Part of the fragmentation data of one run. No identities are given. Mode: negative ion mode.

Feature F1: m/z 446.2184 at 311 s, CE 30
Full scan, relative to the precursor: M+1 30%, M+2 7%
372.1868 | 10000
446.2145 | 9385
416.2060 | 3022
386.1921 | 2910
402.1737 | 1486

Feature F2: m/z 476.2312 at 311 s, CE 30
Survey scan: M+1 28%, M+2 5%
402.1985 | 10000
372.1878 | 7314
476.2338 | 5073
432.2000 | 4761
384.1759 | 2454
446.2149 | 1663
402.1654 | 1506
402.2364 | 1148
414.1833 | 1092
384.1956 | 1052
375.1831 | 970
345.1688 | 798
283.1782 | 602
265.1693 | 583
174.0898 | 566
297.1954 | 493
205.0792 | 410
345.1946 | 399
341.1730 | 396
169.0996 | 372
87.0552 | 334
240.1337 | 333
174.0820 | 283
315.1658 | 254
315.1833 | 254
118.0538 | 233
144.0749 | 215

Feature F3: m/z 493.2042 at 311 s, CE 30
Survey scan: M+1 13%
463.1837 | 10000
463.2070 | 8887
493.2093 | 8027
475.2015 | 3376
128.0382 | 2336
476.2238 | 1127
59.0148 | 397

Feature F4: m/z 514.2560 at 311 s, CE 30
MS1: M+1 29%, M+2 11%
514.2623 | 10000
272.1370 | 503
329.1579 | 302
386.2018 | 163
202.0855 | 118
272.1260 | 91
470.2223 | 60

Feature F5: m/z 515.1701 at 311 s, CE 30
515.1672 | 10000
253.0911 | 2409
261.0648 | 764
471.2424 | 616
261.0833 | 611
272.1355 | 468
471.2742 | 411

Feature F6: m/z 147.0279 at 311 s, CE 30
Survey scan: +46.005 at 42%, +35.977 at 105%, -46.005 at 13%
61.9911 | 10000

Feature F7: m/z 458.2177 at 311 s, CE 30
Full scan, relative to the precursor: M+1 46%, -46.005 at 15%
398.1978 | 10000
337.1744 | 6055
386.2486 | 4148
354.2039 | 3972
228.0963 | 3386
145.0956 | 3176
202.1220 | 2438
398.2281 | 2106
197.0956 | 1852
458.2223 | 1694
428.2166 | 1637
408.1810 | 1599
337.1910 | 1453
160.0791 | 1334
426.1965 | 1089
184.1033 | 537
102.0229 | 533

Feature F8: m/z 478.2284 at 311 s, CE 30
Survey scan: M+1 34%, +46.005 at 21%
434.1698 | 10000
374.1874 | 3096

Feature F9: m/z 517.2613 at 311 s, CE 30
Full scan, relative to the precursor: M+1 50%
473.2412 | 10000
142.0664 | 2192
61.9944 | 2173

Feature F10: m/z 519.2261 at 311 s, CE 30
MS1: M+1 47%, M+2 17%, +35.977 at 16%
519.2297 | 10000
265.1498 | 7148
202.0466 | 4158

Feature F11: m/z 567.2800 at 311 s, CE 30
523.2598 | 10000

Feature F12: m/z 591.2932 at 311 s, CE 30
547.2607 | 10000
503.2434 | 1010

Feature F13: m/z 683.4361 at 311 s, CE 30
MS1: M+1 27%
683.4361 | 10000
683.3653 | 4285
683.2912 | 1428
683.3260 | 952

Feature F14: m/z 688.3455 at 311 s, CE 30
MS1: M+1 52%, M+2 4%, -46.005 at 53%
628.3596 | 10000
688.3406 | 4187
628.3875 | 3000

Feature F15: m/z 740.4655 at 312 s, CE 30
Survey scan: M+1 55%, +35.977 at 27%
740.4583 | 10000
740.5266 | 1333
740.4065 | 1000
740.3738 | 667

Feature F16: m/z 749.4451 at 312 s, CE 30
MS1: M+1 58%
749.4517 | 10000
749.4329 | 2207
749.4076 | 1655
749.3530 | 828

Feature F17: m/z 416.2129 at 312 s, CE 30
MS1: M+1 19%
372.1780 | 10000
386.2079 | 8003
381.1935 | 4338
130.0867 | 4224
197.0859 | 4158
88.0400 | 2085
198.0789 | 2085
283.1380 | 1246

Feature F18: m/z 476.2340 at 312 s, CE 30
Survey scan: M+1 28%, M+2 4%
402.1989 | 10000
372.1844 | 7573
432.2031 | 5225
414.2016 | 2842
446.2336 | 2754
384.1837 | 2646
432.2349 | 1840
375.1844 | 1262
345.1725 | 1038
388.1960 | 734
416.2074 | 570
358.1599 | 529
327.1624 | 505
313.1432 | 494
145.0592 | 449

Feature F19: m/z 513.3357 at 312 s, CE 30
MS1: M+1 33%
513.3320 | 10000
469.2567 | 1530
200.1452 | 1249
469.2307 | 1147

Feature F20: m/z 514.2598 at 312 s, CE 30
514.2564 | 10000
399.2355 | 795
272.1292 | 574
470.2162 | 539
254.1268 | 317
201.0972 | 71

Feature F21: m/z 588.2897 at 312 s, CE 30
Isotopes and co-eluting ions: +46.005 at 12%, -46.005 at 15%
588.2901 | 10000
544.2497 | 1566
544.2814 | 470

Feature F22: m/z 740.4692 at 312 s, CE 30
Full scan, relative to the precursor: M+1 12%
740.4521 | 10000
740.3990 | 2744

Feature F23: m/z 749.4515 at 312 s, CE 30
749.4516 | 10000

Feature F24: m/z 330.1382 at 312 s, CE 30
170.0920 | 10000
183.1187 | 6226
141.1038 | 5464
99.0164 | 3052
42.0029 | 2981
59.0142 | 2356
183.1267 | 2075
61.9900 | 1207

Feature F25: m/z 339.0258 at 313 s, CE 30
249.9801 | 10000
74.0094 | 6802

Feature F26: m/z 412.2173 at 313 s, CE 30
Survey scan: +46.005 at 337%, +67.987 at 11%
412.2118 | 10000
144.0763 | 5913

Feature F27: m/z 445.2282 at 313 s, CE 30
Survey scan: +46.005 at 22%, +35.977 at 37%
130.0867 | 10000
427.2169 | 9062

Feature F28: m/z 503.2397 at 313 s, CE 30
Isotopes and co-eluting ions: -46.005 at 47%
459.2101 | 10000
473.2321 | 2389
473.2580 | 597

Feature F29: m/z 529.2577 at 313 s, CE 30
485.2217 | 10000
529.2526 | 8703
485.3021 | 6667

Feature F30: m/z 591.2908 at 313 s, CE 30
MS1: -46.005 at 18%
591.2897 | 10000
503.2231 | 5273
547.2624 | 1375

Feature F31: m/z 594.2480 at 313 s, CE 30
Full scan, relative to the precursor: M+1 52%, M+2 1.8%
594.2542 | 10000

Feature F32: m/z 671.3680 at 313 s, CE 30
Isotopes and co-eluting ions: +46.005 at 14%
671.3633 | 10000
627.3426 | 4189
627.3192 | 1611

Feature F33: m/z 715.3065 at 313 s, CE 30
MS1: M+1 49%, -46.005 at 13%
715.3021 | 10000
609.3795 | 308

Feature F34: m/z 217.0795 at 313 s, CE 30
59.0148 | 10000
156.9837 | 1599

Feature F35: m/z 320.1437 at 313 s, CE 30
101.0268 | 10000
158.9616 | 7524
59.0151 | 6880
159.0085 | 5020

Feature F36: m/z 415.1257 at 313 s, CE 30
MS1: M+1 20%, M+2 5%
197.0852 | 10000
113.0148 | 1995
139.0326 | 1770
380.1859 | 1464
355.0977 | 943
61.9897 | 788
237.0784 | 770
223.0637 | 747
57.9780 | 571
57.0470 | 283
97.0345 | 246

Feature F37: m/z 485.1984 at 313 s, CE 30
231.1010 | 10000
42.0005 | 2211
300.1646 | 1688

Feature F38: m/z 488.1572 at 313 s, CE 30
134.0465 | 10000
428.1478 | 3794
428.1255 | 1445

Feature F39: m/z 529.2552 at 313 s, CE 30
485.2325 | 10000
161.0526 | 3458

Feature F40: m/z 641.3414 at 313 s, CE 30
641.3334 | 10000
582.3100 | 7149

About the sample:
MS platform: ABI Sciex 6600 TripleTOF
Run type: pooled QC
Method: HILIC, negative mode
This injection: chromatography: HILIC; ACQUITY UPLC BEH Amide (100 x 2.1mm,1.7um); material: Holobiont; sample source: holobiont
Project: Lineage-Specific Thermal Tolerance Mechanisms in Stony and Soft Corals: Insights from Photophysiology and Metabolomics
